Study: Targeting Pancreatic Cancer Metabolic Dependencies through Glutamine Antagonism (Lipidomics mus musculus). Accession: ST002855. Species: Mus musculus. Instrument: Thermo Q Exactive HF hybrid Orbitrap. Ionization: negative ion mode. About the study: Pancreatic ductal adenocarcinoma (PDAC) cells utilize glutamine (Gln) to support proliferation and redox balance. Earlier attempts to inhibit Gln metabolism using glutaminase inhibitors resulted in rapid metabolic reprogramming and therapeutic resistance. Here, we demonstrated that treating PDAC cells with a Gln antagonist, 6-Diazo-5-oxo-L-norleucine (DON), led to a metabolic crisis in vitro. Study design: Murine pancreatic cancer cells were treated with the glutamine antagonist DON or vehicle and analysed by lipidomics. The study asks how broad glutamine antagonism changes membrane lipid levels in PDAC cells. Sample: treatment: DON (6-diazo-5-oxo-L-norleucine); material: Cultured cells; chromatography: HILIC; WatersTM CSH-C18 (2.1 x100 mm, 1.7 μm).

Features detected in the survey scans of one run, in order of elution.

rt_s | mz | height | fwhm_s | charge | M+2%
684 | 351.0836 | 7.0e3 | 19 | - | -
684 | 1083.5773 | 6.7e3 | 9 | - | -
684 | 912.5289 | 6.3e3 | 10 | - | -
684 | 919.5096 | 6.0e3 | 17 | - | -
684 | 927.5449 | 6.0e3 | 8 | - | -
685 | 846.5595 | 5.8e4 | 9 | 1 | -
685 | 897.5564 | 5.6e4 | 10 | 1 | 16
685 | 993.5753 | 5.0e4 | 10 | 1 | 22
685 | 815.5523 | 4.0e4 | 8 | 1 | -
685 | 821.5104 | 3.5e4 | 9 | - | -
685 | 822.5145 | 3.4e4 | 10 | 1 | -
685 | 1464.1485 | 3.2e4 | 6 | 1 | 32
685 | 901.5434 | 2.8e4 | 10 | 1 | 29
685 | 761.9546 | 2.6e4 | 8 | 1 | -
685 | 887.5292 | 2.2e4 | 10 | 1 | 37
685 | 775.5690 | 1.9e4 | 12 | - | -
685 | 904.5176 | 1.9e4 | 10 | 1 | 30
685 | 805.5240 | 1.8e4 | 9 | 1 | 55
685 | 760.5820 | 1.6e4 | 9 | - | -
685 | 1001.5745 | 1.5e4 | 10 | 1 | -
685 | 468.3145 | 1.4e4 | 9 | 1 | -
685 | 884.5050 | 1.2e4 | 10 | 1 | -
685 | 631.4709 | 1.2e4 | 16 | - | -
685 | 859.5577 | 1.2e4 | 6 | 1 | -
685 | 1069.5615 | 1.2e4 | 9 | 1 | -
685 | 849.5507 | 1.1e4 | 9 | 1 | 48
685 | 979.7491 | 1.1e4 | 9 | - | -
685 | 889.5727 | 1.0e4 | 10 | - | -
685 | 1047.5477 | 1.0e4 | 9 | - | -
685 | 985.8319 | 1.0e4 | 6 | 1 | -
685 | 739.4433 | 1.0e4 | 19 | 1 | -
685 | 879.4689 | 9.8e3 | 9 | 1 | 44
685 | 1010.5658 | 9.3e3 | 9 | - | -
685 | 1546.1504 | 8.9e3 | 8 | - | -
685 | 783.5629 | 8.8e3 | 9 | - | -
685 | 985.5169 | 8.6e3 | 12 | 1 | -
685 | 906.4848 | 8.5e3 | 17 | 1 | -
685 | 701.5944 | 8.1e3 | 10 | - | -
685 | 734.5347 | 8.0e3 | 12 | - | -
685 | 351.1447 | 7.9e3 | 18 | - | -
